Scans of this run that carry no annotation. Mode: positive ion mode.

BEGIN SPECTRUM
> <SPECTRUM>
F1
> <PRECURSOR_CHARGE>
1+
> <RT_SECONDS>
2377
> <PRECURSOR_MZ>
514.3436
458.3594: 999
402.3080: 177
497.4087: 55
496.4386: 29
459.1986: 24
END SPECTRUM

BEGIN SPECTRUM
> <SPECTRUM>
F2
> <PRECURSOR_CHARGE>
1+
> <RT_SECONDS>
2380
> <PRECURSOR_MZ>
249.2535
132.1122: 999
118.1175: 272
231.2027: 118
END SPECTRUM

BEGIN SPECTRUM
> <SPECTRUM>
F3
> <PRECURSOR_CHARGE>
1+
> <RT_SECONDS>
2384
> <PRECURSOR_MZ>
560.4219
542.5496: 999
473.3110: 712
543.3674: 519
541.4981: 256
502.5408: 250
515.4719: 210
499.4543: 197
504.4237: 138
525.4152: 110
544.6891: 108
442.3734: 96
503.5723: 93
526.3959: 89
498.4714: 87
END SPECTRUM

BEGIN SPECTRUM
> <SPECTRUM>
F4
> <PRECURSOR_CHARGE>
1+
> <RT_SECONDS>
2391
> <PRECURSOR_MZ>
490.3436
336.3615: 999
371.1605: 512
401.9851: 429
95.0854: 323
212.1057: 297
123.1156: 293
462.9758: 289
472.3721: 277
436.6827: 262
307.9037: 260
294.8050: 255
277.1677: 237
138.8908: 228
END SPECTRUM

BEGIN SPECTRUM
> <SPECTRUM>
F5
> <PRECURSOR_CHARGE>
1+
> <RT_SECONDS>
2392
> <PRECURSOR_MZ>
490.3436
472.4831: 999
473.4537: 710
458.4929: 120
432.4586: 118
434.3928: 117
430.1712: 116
455.2867: 101
402.1653: 91
348.8269: 80
481.8930: 76
331.2934: 72
454.5477: 64
336.3857: 64
371.3765: 63
END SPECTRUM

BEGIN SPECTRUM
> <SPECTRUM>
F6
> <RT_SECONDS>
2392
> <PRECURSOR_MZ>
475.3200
363.1978: 999
419.2601: 882
362.1951: 646
418.2571: 257
475.3258: 249
361.1904: 104
307.1346: 36
306.1325: 36
109.1011: 27
151.1475: 25
97.1009: 25
END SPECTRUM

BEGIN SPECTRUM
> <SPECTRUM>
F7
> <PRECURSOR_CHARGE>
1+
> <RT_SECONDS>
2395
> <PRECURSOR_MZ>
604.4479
132.0599: 999
586.4498: 636
587.5170: 426
492.4796: 414
546.5239: 197
380.3609: 151
569.6758: 140
544.3524: 127
545.5321: 108
473.4124: 79
337.2284: 63
568.8185: 62
566.8047: 56
596.6056: 55
END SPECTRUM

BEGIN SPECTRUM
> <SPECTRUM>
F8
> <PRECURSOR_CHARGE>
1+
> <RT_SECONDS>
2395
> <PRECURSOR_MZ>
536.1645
299.0611: 999
281.0505: 600
149.0445: 523
415.0356: 479
344.9754: 221
359.0277: 169
167.0550: 155
221.0837: 117
223.0630: 102
341.0171: 89
239.0940: 65
326.9644: 48
225.0422: 35
147.0652: 32
END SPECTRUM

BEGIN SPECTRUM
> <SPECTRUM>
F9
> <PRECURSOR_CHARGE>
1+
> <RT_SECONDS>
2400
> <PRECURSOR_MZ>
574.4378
516.4756: 999
556.6390: 697
557.4749: 645
311.3398: 604
515.4695: 332
473.3225: 321
517.4297: 268
301.2388: 262
555.6981: 253
514.5297: 230
518.5302: 186
539.4342: 171
255.2230: 161
538.7102: 113
END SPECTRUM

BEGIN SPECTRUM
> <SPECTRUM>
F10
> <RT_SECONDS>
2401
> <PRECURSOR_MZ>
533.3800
474.4005: 999
473.4720: 813
515.4681: 560
475.3775: 191
516.5240: 153
459.4524: 99
477.5148: 71
483.8373: 66
501.5799: 60
210.1739: 46
417.3589: 36
497.4290: 34
445.4375: 33
491.5014: 29
END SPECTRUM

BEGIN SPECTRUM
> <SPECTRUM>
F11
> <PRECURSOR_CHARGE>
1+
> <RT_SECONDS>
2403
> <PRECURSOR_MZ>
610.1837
355.0687: 999
285.0089: 917
221.0835: 501
149.0444: 465
299.0609: 463
239.0941: 341
281.0505: 282
400.9836: 252
418.9942: 155
344.9753: 150
167.0550: 126
266.9982: 118
415.0357: 84
225.0421: 67
END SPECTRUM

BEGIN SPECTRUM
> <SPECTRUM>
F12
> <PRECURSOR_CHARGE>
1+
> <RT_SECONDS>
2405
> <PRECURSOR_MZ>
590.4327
573.4775: 999
572.5117: 262
532.4981: 116
530.4757: 88
531.7277: 75
505.4822: 68
571.7230: 53
529.3026: 52
574.4407: 50
534.6972: 46
478.4371: 42
545.4301: 39
555.4651: 30
473.3977: 27
END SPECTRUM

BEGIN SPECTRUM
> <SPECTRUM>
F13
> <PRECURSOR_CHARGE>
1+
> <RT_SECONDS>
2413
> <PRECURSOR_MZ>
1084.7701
255.1621: 999
227.1283: 411
1067.7831: 321
359.2614: 41
299.2836: 36
1066.5330: 32
387.4005: 31
603.4142: 28
559.4613: 27
531.4680: 25
841.7941: 25
813.5714: 23
857.7467: 22
271.2557: 22
END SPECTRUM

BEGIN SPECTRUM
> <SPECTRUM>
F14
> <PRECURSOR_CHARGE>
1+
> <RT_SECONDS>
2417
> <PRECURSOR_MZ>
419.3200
363.2371: 999
275.1362: 751
293.2118: 506
127.0949: 495
362.3055: 340
401.4662: 326
167.0790: 113
402.4194: 105
148.9910: 94
261.2011: 94
279.3276: 63
361.4132: 60
364.2037: 39
113.1458: 36
END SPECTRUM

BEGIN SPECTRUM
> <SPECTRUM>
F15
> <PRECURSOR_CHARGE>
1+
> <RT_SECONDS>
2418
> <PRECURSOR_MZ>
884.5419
797.6715: 999
866.7606: 695
867.7014: 648
808.7535: 236
735.2941: 220
824.6002: 219
798.3505: 217
825.8046: 215
699.7944: 207
783.8347: 194
799.2441: 192
849.9071: 180
603.6559: 177
841.5704: 176
END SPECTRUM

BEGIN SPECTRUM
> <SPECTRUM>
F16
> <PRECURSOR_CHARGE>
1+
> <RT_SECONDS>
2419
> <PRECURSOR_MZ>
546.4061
529.5179: 999
473.4141: 956
528.5720: 326
527.6081: 85
510.3756: 65
488.4553: 64
472.5534: 48
486.4663: 43
511.4864: 42
487.5314: 37
501.6006: 32
461.3371: 32
383.3883: 31
490.3950: 30
END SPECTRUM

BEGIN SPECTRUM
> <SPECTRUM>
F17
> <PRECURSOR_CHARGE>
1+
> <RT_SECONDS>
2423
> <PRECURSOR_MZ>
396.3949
378.3911: 999
379.3294: 325
338.3566: 223
364.4102: 188
360.4228: 111
337.3957: 87
354.4156: 76
361.3944: 69
309.2525: 66
339.2815: 55
323.3156: 55
123.1489: 46
267.2910: 35
285.3217: 29
END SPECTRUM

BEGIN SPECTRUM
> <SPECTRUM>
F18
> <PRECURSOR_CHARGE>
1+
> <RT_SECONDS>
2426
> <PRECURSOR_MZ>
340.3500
323.3320: 999
322.3552: 672
305.3123: 574
304.3231: 334
282.2871: 108
321.3445: 36
199.2079: 31
283.2910: 30
256.2168: 30
269.2721: 28
213.2383: 27
227.2093: 27
214.2251: 26
185.1959: 25
END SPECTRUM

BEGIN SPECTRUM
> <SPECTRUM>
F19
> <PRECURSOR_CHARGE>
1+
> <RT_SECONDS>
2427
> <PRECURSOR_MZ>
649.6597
338.3749: 999
312.3739: 391
631.5714: 146
632.6287: 92
593.5137: 68
589.6422: 68
575.4119: 37
591.5932: 33
590.5760: 27
617.6133: 26
501.5333: 26
588.9409: 25
618.6580: 24
571.5385: 22
END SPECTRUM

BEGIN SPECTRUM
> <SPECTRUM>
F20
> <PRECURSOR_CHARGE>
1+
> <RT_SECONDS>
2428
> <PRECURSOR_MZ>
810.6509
751.6465: 999
793.7747: 610
625.6562: 471
810.6605: 319
184.0748: 267
723.6688: 266
792.9393: 261
603.7190: 183
473.4773: 164
669.6923: 137
712.6864: 119
725.4727: 111
207.9818: 105
627.7110: 105
END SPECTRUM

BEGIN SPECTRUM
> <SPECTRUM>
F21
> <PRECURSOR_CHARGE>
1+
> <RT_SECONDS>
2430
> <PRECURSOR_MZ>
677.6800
339.3461: 999
338.3544: 539
340.3360: 519
659.6339: 52
322.3558: 35
321.2537: 29
323.3415: 26
END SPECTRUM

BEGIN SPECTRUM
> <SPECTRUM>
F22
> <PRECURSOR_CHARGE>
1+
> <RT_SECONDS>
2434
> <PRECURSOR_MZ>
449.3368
431.3991: 999
419.4420: 195
432.3612: 106
417.3604: 79
413.4295: 74
392.4359: 74
348.3862: 65
405.4518: 64
433.2594: 54
389.3500: 54
391.4629: 53
407.4888: 45
347.2613: 36
195.1843: 35
END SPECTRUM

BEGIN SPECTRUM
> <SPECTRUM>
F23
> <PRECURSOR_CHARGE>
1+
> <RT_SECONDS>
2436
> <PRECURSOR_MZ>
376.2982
358.3788: 999
359.1859: 562
341.2241: 340
304.2815: 136
291.1145: 121
319.0868: 119
221.2624: 104
138.1165: 96
151.1142: 93
123.1663: 88
270.0257: 88
320.2842: 79
264.2628: 78
301.9080: 74
END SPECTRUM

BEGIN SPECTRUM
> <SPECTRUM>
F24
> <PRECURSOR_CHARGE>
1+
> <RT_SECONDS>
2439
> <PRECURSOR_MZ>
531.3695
513.5072: 999
475.4703: 631
495.4424: 182
514.5427: 179
459.3313: 178
499.5802: 168
403.3066: 167
443.2654: 161
496.2361: 139
473.5047: 134
446.3131: 121
418.4526: 118
419.3563: 106
487.4535: 105
END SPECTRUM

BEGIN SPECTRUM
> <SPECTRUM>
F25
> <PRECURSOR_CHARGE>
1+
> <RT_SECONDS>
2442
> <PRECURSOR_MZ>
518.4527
406.3343: 999
473.3425: 554
501.5275: 136
500.4952: 101
360.3355: 85
363.3295: 77
251.1978: 52
407.2340: 44
458.4363: 41
291.1634: 39
277.2080: 29
389.4358: 26
END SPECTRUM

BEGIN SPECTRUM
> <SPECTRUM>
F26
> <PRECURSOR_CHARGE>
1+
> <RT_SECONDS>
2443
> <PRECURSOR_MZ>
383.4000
365.4080: 999
355.4166: 193
366.4192: 160
338.4132: 152
323.3576: 138
327.2442: 92
253.2076: 86
324.6997: 64
347.3788: 58
337.3935: 55
299.2164: 55
281.2948: 53
341.3720: 48
268.3279: 47
END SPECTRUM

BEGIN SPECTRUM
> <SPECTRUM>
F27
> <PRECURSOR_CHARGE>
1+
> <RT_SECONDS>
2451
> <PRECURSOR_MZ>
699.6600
601.7130: 999
681.7957: 958
682.6495: 885
641.5504: 531
579.6564: 361
683.5093: 350
615.3297: 319
639.6769: 284
361.6760: 244
455.2754: 243
388.3138: 231
640.7148: 210
184.1127: 193
451.5023: 190
END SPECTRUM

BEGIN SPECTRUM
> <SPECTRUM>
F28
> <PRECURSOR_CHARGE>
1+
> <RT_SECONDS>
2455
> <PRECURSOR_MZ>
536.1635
299.0608: 999
281.0503: 599
149.0443: 527
415.0352: 467
344.9750: 205
167.0549: 159
359.0273: 153
223.0628: 107
221.0835: 105
341.0166: 90
239.0938: 64
326.9644: 46
225.0419: 33
503.1049: 30
END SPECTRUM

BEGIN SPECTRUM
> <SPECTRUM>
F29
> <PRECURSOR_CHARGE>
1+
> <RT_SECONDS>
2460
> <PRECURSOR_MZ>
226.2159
209.2082: 999
167.1636: 518
191.1393: 389
166.1046: 224
208.2408: 194
150.0918: 117
141.0574: 106
86.0996: 102
128.1105: 43
142.0576: 30
210.0160: 28
151.0933: 26
125.1490: 23
191.9987: 22
END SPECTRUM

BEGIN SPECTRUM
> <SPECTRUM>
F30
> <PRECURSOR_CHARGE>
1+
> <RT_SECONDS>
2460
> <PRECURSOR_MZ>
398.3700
380.3874: 999
368.3863: 270
128.0701: 220
111.0434: 129
338.3408: 119
142.0861: 112
325.3377: 97
213.0533: 86
340.3155: 68
100.0755: 65
324.0797: 63
106.8944: 54
282.3238: 53
97.1008: 53
END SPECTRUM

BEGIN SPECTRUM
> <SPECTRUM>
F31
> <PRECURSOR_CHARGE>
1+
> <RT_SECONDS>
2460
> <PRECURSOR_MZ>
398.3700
380.4020: 999
338.3400: 319
381.3247: 231
299.1995: 151
368.4349: 149
366.4172: 134
363.3208: 62
339.1669: 55
128.0432: 51
324.3584: 36
199.0890: 35
354.4115: 35
355.4381: 32
255.1418: 25
END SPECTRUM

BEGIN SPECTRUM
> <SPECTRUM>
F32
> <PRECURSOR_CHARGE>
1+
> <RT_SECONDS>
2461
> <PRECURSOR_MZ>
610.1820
355.0685: 999
285.0087: 263
221.0834: 247
299.0608: 205
149.0443: 152
239.0939: 151
400.9833: 120
281.0503: 113
415.0349: 92
418.9939: 67
167.0548: 44
344.9753: 42
266.9977: 39
225.0417: 23
END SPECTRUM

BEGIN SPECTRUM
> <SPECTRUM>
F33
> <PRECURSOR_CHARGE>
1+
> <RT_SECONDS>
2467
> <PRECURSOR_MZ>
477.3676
459.4319: 999
460.3547: 384
445.5316: 151
421.4348: 122
441.4685: 118
405.3845: 107
419.4506: 84
401.4052: 81
433.4448: 67
403.3097: 66
431.4071: 60
339.4086: 59
418.3992: 50
389.3207: 45
END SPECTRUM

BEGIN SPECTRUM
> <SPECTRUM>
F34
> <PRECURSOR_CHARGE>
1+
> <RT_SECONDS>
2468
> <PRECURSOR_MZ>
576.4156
558.3590: 999
559.4446: 629
518.5493: 190
517.5278: 168
541.5159: 166
544.6306: 142
521.3521: 115
516.5410: 108
540.7217: 105
519.5335: 94
463.1951: 94
476.5027: 83
313.3012: 75
407.6657: 71
END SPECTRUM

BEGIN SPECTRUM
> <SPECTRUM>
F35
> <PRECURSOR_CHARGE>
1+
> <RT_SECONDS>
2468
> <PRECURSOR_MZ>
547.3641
227.1995: 999
199.1684: 965
255.2307: 484
171.1373: 425
109.1009: 50
123.1164: 48
95.0851: 41
99.0433: 36
377.1893: 35
145.0300: 35
102.0903: 34
128.9531: 33
106.8928: 32
121.1006: 30
END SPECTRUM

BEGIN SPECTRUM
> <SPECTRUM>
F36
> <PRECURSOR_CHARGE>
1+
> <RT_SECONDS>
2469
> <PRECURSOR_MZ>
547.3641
531.5546: 999
530.5113: 532
227.1782: 408
199.2120: 207
255.3200: 183
529.5414: 164
489.4182: 139
171.1658: 124
490.5052: 120
512.8877: 69
516.4544: 65
488.4769: 54
540.2058: 51
461.4839: 47
END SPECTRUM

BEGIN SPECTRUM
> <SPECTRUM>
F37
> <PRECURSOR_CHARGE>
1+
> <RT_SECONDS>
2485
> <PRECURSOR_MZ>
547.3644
529.4760: 999
530.5107: 559
489.5238: 255
487.4419: 200
506.9651: 159
515.5274: 109
503.4779: 88
334.9051: 85
473.4247: 82
238.2379: 75
491.5187: 75
474.4593: 72
345.3707: 66
451.2079: 60
END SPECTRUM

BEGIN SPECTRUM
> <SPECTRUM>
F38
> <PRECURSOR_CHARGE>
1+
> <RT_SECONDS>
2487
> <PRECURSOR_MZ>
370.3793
352.3849: 999
325.3929: 366
353.2634: 284
342.3922: 265
310.3349: 94
328.1694: 65
312.2666: 57
327.2973: 56
227.1624: 55
282.1792: 49
264.3258: 45
326.3728: 42
335.3235: 40
123.1370: 32
END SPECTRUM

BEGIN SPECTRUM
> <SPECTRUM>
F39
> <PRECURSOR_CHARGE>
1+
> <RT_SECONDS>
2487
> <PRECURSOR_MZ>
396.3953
323.3298: 999
354.3679: 354
336.3614: 234
378.3711: 100
109.1009: 51
123.1166: 47
95.0854: 34
97.1010: 33
322.3459: 31
312.3247: 28
101.0595: 23
364.3200: 22
111.1166: 21
END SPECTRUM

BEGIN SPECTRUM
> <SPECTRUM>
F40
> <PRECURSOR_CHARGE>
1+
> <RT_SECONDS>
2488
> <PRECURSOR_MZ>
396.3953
323.3976: 999
378.3780: 750
379.3533: 233
364.3829: 217
324.2881: 170
368.4463: 167
360.4328: 105
338.3580: 94
340.3683: 83
337.3356: 71
253.1664: 59
366.4382: 50
284.3398: 40
310.3759: 38
END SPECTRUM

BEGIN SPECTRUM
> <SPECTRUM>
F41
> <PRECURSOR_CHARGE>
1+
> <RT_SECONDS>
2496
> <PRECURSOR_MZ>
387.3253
387.3308: 999
201.0763: 518
369.3179: 135
370.3449: 69
219.0796: 58
173.0819: 45
201.9399: 16
352.2943: 16
331.1407: 11
END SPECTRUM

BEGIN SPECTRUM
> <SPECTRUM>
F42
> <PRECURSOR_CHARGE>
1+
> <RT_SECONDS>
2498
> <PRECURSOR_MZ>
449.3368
431.4265: 999
419.4557: 196
432.4576: 128
393.4769: 97
413.4878: 84
417.4644: 83
389.3673: 73
123.1203: 63
433.2256: 63
407.3221: 54
421.4379: 54
307.2512: 53
375.3345: 47
365.3430: 44
END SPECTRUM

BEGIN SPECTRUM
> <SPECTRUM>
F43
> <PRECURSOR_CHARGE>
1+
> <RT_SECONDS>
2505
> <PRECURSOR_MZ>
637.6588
326.3578: 999
581.4219: 149
619.5195: 47
582.3751: 30
577.4399: 30
620.5286: 22
END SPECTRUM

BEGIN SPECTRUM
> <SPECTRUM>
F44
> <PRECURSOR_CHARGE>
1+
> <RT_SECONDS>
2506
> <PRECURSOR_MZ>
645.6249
334.3293: 999
627.5587: 115
628.6313: 92
598.6464: 45
489.4464: 45
533.5260: 42
587.5254: 41
490.4234: 35
488.3797: 30
END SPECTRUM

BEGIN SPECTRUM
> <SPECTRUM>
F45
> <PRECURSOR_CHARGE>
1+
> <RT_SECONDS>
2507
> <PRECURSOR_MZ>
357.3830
312.3680: 999
339.3745: 535
245.2557: 253
340.3531: 155
338.7332: 145
115.0901: 121
301.3697: 96
227.1809: 81
133.0705: 63
329.3618: 62
269.3322: 50
315.2725: 47
299.3244: 47
313.3553: 39
END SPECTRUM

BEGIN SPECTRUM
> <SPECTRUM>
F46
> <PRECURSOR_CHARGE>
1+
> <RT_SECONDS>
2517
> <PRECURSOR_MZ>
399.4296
383.4106: 999
382.3569: 542
300.2057: 416
256.2127: 397
255.2395: 356
311.3227: 225
191.1203: 223
299.2851: 189
274.2883: 143
232.2673: 111
343.2613: 91
355.3397: 78
340.3383: 71
384.2556: 71
END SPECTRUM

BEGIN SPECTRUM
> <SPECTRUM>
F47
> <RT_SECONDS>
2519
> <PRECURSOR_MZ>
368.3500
340.3846: 999
323.3632: 852
350.3252: 165
305.3319: 54
351.3701: 50
310.3418: 34
326.8707: 33
324.2997: 29
341.1963: 24
END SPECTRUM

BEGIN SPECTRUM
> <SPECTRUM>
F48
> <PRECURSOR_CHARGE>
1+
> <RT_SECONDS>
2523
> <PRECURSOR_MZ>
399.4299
299.2157: 999
255.1657: 817
381.3722: 387
273.3334: 277
231.1898: 268
199.0786: 141
129.0516: 94
382.3873: 75
339.3114: 63
300.2097: 61
255.7906: 60
311.2526: 49
363.3597: 41
343.3907: 40
END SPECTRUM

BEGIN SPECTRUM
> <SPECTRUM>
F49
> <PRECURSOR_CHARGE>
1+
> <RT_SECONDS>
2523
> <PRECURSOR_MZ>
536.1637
299.0607: 999
281.0502: 580
149.0443: 504
415.0350: 462
344.9749: 206
359.0272: 160
167.0548: 150
223.0627: 104
221.0833: 102
341.0166: 81
239.0938: 56
326.9641: 47
147.0651: 36
225.0418: 31
END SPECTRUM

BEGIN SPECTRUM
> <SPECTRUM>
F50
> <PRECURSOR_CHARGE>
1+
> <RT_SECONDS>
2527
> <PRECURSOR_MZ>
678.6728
184.0727: 999
133.0855: 567
291.2314: 323
247.2046: 282
121.0648: 130
177.1111: 103
165.0900: 94
147.0798: 92
678.6688: 90
323.2617: 90
589.2054: 66
274.9164: 66
160.9655: 64
387.0088: 60
END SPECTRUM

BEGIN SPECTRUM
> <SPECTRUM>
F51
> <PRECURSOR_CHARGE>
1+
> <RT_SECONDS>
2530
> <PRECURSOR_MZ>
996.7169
255.2324: 999
227.1635: 613
979.8647: 219
622.2896: 176
979.1128: 42
531.4611: 34
515.4976: 31
623.1740: 26
299.3639: 24
359.3642: 24
256.0028: 24
END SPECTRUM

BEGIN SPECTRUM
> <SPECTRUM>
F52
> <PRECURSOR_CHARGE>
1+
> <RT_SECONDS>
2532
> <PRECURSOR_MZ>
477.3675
459.4587: 999
460.4453: 352
417.4213: 169
441.4669: 131
445.5184: 130
421.4261: 105
419.4703: 84
431.3920: 70
458.5197: 66
420.4371: 60
209.1698: 58
335.3180: 56
329.2078: 54
333.2921: 50
END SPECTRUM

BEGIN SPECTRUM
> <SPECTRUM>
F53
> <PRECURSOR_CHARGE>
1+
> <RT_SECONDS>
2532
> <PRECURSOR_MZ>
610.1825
355.0687: 999
285.0088: 262
221.0835: 248
299.0609: 210
239.0940: 167
149.0443: 154
281.0503: 119
400.9835: 116
415.0353: 99
418.9940: 73
344.9754: 50
167.0548: 49
266.9984: 34
489.0549: 26
END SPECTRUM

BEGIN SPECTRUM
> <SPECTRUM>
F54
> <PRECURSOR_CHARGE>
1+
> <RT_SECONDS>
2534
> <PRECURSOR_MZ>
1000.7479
255.2309: 999
227.1995: 964
95.0852: 21
END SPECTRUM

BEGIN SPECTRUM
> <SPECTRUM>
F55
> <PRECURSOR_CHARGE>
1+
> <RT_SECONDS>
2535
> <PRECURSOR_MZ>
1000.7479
255.1956: 999
227.1720: 638
983.8094: 169
387.4149: 62
271.2657: 50
299.2023: 45
915.7424: 43
982.8027: 39
359.3205: 35
315.2881: 23
256.1282: 22
END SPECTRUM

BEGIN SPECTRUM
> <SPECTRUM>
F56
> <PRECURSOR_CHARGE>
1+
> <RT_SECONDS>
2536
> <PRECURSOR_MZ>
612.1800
357.0663: 999
355.0684: 609
356.0690: 397
285.0088: 359
221.0834: 346
149.0442: 290
287.0059: 263
239.0939: 217
299.0608: 212
301.0576: 187
402.9814: 178
286.0094: 158
417.0328: 150
223.0802: 135
END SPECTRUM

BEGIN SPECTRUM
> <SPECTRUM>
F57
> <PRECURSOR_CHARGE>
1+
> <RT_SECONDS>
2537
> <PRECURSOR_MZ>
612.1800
357.1105: 999
355.1079: 527
356.1360: 363
594.5974: 123
579.0801: 119
595.4984: 101
373.1945: 52
593.6024: 46
281.1549: 39
283.1135: 30
221.0811: 30
527.5751: 24
223.1906: 22
282.0604: 21
END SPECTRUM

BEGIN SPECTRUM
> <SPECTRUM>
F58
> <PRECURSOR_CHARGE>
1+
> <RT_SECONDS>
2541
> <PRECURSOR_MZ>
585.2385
568.0692: 999
211.1456: 155
340.0200: 89
566.6426: 73
371.1839: 29
END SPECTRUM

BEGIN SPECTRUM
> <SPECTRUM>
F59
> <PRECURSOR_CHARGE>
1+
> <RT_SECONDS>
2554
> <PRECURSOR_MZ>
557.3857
501.3698: 999
539.5097: 759
540.4886: 433
499.4784: 193
371.2216: 164
538.7773: 96
472.0738: 92
548.9618: 83
497.5940: 71
385.4766: 67
440.4649: 54
512.4808: 53
481.4966: 53
521.4621: 53
END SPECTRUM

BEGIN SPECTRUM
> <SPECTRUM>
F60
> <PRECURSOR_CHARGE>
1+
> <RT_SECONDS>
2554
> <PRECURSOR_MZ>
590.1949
590.1934: 999
133.0854: 337
291.2308: 185
165.0902: 111
247.2045: 104
177.1105: 94
300.9235: 73
275.1106: 71
105.9896: 66
449.1928: 63
256.8611: 62
198.9858: 59
END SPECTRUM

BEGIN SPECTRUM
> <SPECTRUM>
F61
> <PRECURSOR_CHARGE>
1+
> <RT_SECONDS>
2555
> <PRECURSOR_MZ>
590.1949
573.4512: 999
572.4921: 371
571.5889: 188
532.5032: 71
558.5123: 52
530.6133: 46
555.4542: 39
505.3947: 38
554.7005: 37
529.6512: 36
581.9695: 36
527.4781: 35
546.4919: 27
531.4174: 27
END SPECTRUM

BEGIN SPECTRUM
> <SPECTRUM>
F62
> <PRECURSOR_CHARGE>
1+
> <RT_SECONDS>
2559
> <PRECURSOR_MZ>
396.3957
378.4232: 999
364.4286: 468
379.3646: 385
338.3633: 170
336.3141: 144
337.3426: 142
368.4520: 141
340.3956: 66
322.3721: 55
350.3513: 55
265.0538: 46
151.1631: 44
123.1364: 43
150.1393: 37
END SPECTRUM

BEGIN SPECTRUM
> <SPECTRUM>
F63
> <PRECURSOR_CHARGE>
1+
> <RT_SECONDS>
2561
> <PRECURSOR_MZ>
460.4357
130.9933: 999
442.4859: 562
443.3190: 466
404.3093: 176
112.9929: 155
375.1910: 102
415.2827: 84
400.3527: 84
377.4504: 68
441.4928: 66
414.4689: 65
339.3859: 63
402.4025: 61
424.6616: 59
END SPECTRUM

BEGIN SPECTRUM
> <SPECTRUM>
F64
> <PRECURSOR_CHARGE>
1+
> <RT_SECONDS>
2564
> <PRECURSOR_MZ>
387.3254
201.0992: 999
369.2800: 148
331.1825: 133
219.1223: 97
173.0902: 94
370.3899: 79
243.2469: 44
201.8962: 33
217.1321: 32
269.2290: 23
END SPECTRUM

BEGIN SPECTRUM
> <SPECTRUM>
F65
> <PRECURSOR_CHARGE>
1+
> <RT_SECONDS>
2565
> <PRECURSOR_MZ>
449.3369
431.4075: 999
432.4290: 175
413.3716: 139
393.2578: 101
417.4479: 97
419.3941: 96
391.4099: 74
164.9904: 73
433.1028: 69
430.3327: 62
421.3382: 53
123.0588: 53
349.4216: 46
389.2767: 42
END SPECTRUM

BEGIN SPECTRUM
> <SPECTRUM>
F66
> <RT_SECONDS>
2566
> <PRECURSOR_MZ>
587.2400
570.1257: 999
211.1834: 100
568.6526: 80
342.0992: 67
529.3352: 55
212.2676: 32
527.5223: 26
340.2065: 22
341.1443: 22
END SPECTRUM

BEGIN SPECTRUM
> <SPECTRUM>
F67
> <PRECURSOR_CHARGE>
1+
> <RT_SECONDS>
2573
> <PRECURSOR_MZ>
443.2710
387.2359: 999
425.3146: 144
426.3816: 81
358.3679: 47
388.2699: 39
383.3533: 38
324.3879: 31
385.4243: 26
331.2292: 25
END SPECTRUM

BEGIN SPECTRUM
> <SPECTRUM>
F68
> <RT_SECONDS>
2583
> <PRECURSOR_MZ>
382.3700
354.4097: 999
382.3695: 178
323.3555: 137
364.3255: 121
365.2748: 29
350.4225: 21
END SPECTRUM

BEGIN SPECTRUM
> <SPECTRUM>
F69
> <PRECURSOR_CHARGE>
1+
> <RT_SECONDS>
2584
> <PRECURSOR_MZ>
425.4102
407.4222: 999
408.4264: 278
369.3093: 201
366.3143: 189
365.3811: 126
351.3735: 119
393.3384: 112
367.3260: 85
341.3222: 83
323.2866: 61
379.3348: 55
337.2589: 46
123.1462: 46
253.2828: 45
END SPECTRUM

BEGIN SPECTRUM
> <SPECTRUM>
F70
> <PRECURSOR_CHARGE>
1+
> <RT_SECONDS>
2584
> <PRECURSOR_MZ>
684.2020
359.0273: 999
355.0684: 602
341.0166: 492
429.0872: 359
221.0833: 309
149.0443: 275
225.0419: 270
285.0086: 209
239.0938: 199
299.0610: 181
500.4416: 155
281.0499: 112
400.9822: 96
167.0550: 76
END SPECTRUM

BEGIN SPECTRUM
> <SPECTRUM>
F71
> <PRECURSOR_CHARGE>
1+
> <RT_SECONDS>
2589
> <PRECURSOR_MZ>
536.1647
299.0609: 999
281.0504: 593
149.0444: 508
415.0354: 456
344.9753: 204
167.0549: 156
359.0275: 154
221.0835: 103
223.0628: 98
341.0166: 87
239.0940: 69
326.9645: 50
517.4712: 41
225.0418: 39
END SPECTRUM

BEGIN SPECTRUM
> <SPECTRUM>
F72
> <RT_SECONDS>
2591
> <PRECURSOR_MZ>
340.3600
311.3618: 999
284.3548: 761
305.3707: 488
322.3171: 459
280.2610: 253
304.3653: 122
267.3101: 108
307.8503: 101
290.3228: 71
207.2632: 65
268.3189: 64
209.2065: 56
281.2092: 51
325.1635: 48
END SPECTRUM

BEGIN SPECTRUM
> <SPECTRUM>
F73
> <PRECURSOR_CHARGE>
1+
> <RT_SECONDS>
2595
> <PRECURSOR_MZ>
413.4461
301.1401: 999
189.0151: 225
171.0048: 91
111.0435: 80
129.0542: 75
109.1008: 49
395.3347: 42
298.3106: 37
310.3092: 36
95.0851: 34
101.0595: 33
395.3939: 33
302.1439: 33
123.1168: 29
END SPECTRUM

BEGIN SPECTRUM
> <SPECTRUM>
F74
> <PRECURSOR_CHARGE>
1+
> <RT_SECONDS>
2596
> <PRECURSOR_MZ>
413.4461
395.3482: 999
301.2165: 528
366.3532: 302
396.2575: 263
269.2420: 258
255.2226: 226
353.2796: 217
357.3819: 195
287.2651: 150
245.2591: 124
267.2647: 124
273.2759: 118
354.4388: 110
302.1651: 107
END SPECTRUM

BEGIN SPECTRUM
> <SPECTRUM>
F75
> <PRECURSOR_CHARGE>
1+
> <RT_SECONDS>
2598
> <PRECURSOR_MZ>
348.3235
331.1653: 999
330.3147: 992
313.1565: 292
292.2474: 225
288.2471: 208
285.1219: 189
END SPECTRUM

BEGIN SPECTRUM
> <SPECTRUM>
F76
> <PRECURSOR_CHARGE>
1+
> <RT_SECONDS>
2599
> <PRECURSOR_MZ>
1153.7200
710.9152: 999
1135.8134: 811
451.1438: 748
683.8346: 709
510.3909: 610
818.6694: 609
1124.4789: 580
1095.4695: 557
876.7876: 553
783.8199: 523
869.6174: 497
631.9362: 489
1109.8633: 478
1125.2240: 469
END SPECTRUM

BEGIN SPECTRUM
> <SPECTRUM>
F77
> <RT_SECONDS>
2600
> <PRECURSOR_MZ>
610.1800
355.0689: 999
285.0090: 472
221.0836: 318
299.0611: 295
149.0445: 244
239.0941: 208
281.0506: 171
400.9836: 160
418.9944: 99
415.0356: 98
344.9753: 82
167.0550: 70
266.9983: 62
225.0423: 39
END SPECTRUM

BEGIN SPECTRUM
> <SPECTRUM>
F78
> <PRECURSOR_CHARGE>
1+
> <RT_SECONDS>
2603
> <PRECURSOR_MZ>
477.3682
459.4309: 999
460.4314: 441
417.4651: 117
419.4379: 115
445.5257: 73
421.4438: 71
403.4897: 62
441.4701: 46
405.3808: 45
461.3293: 37
349.3704: 34
389.4138: 33
433.4579: 33
379.3298: 31
END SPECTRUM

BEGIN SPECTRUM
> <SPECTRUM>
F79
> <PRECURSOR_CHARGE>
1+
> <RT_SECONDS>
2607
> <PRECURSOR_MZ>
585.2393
568.0760: 999
552.5392: 380
211.1073: 145
246.9652: 143
553.5143: 134
339.9937: 111
472.4627: 88
566.5107: 86
248.0551: 63
471.4436: 44
228.8443: 38
527.6632: 29
549.5354: 28
525.4567: 27
END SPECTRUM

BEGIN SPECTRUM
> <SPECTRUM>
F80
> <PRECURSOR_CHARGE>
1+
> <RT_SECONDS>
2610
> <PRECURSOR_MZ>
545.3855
527.4964: 999
489.4578: 395
528.4651: 312
526.4770: 251
487.4984: 250
485.3737: 235
509.7995: 165
500.5412: 153
471.5487: 130
488.4008: 118
469.1684: 112
501.4734: 88
510.8783: 86
516.3084: 83
END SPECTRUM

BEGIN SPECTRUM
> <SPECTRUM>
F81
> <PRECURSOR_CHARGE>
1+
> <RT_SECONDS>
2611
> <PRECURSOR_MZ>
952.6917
255.2150: 999
227.1495: 615
935.7319: 202
934.6493: 41
515.4114: 41
559.4441: 33
487.2940: 26
531.3534: 23
END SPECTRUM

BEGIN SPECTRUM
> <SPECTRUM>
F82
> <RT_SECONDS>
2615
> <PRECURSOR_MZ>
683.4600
264.2676: 999
265.2710: 345
624.4339: 302
500.4415: 261
282.2779: 81
252.2677: 73
502.4949: 56
521.5121: 49
503.5023: 44
504.5126: 44
520.5073: 38
505.5149: 37
146.9809: 28
283.2822: 28
END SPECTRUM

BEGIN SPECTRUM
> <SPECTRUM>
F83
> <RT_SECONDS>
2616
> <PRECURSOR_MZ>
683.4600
502.5432: 999
624.5153: 973
429.1235: 757
264.2593: 660
503.5756: 644
666.4815: 361
265.2124: 254
520.5712: 242
521.6164: 193
665.5799: 190
552.7634: 178
623.5963: 105
341.0517: 88
355.1359: 80
END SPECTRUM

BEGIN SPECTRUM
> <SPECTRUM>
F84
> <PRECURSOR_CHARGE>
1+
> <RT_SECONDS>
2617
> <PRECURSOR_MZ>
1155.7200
1121.6136: 999
1138.1606: 929
1051.3013: 861
1119.8982: 671
1110.8544: 646
533.4132: 633
890.8954: 544
1056.0042: 540
1125.1226: 534
966.8547: 516
889.7871: 506
1070.9185: 505
982.6538: 455
1092.2159: 455
END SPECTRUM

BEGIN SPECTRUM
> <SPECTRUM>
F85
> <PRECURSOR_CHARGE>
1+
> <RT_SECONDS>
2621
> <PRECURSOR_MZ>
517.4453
405.3944: 999
502.5230: 135
363.3785: 130
445.5018: 47
END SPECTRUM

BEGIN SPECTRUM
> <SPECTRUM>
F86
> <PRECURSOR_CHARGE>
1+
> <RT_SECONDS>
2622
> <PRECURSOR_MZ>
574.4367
556.5828: 999
557.4800: 596
487.5076: 511
515.4058: 385
514.4319: 359
516.4260: 324
542.5135: 323
539.3971: 315
555.8058: 304
444.4553: 302
537.9539: 179
308.3152: 156
443.4424: 130
531.3848: 117
END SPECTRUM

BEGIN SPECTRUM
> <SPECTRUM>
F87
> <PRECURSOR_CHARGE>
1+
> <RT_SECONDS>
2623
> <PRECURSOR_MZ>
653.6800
327.3633: 999
326.3681: 526
328.3354: 512
653.6833: 196
255.3155: 104
635.6064: 100
636.5131: 93
621.7086: 85
283.3311: 63
595.4952: 59
593.5484: 45
579.5928: 26
284.2818: 25
256.2894: 25
END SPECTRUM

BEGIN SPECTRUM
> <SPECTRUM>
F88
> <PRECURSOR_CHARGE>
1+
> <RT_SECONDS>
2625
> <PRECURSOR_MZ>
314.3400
296.3394: 999
297.2715: 50
END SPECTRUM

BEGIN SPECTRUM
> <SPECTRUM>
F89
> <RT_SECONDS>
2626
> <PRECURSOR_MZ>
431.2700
375.2044: 999
320.9333: 300
318.9340: 125
314.3677: 123
413.3809: 81
343.0485: 67
375.8169: 51
209.0089: 27
359.3894: 20
END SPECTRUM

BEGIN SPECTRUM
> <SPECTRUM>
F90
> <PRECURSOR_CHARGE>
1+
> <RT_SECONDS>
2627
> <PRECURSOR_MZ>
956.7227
255.1797: 999
227.1608: 814
939.7712: 143
283.2394: 49
387.3713: 49
938.9011: 43
228.1057: 31
856.7090: 31
271.2514: 29
299.3123: 29
256.1096: 28
359.3477: 27
431.3398: 25
872.5746: 24
END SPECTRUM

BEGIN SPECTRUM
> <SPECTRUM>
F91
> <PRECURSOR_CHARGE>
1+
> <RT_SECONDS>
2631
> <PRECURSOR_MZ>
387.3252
201.0729: 999
219.0479: 118
173.0465: 98
369.3966: 88
243.1290: 73
217.1480: 58
331.2113: 55
370.2975: 47
202.0825: 26
END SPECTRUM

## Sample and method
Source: Homo sapiens
Mass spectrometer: LTQ Orbitrap Velos
Time: 0 h
Material: primary lung fibroblasts
Treatment: icMERS-CoV infection
Method: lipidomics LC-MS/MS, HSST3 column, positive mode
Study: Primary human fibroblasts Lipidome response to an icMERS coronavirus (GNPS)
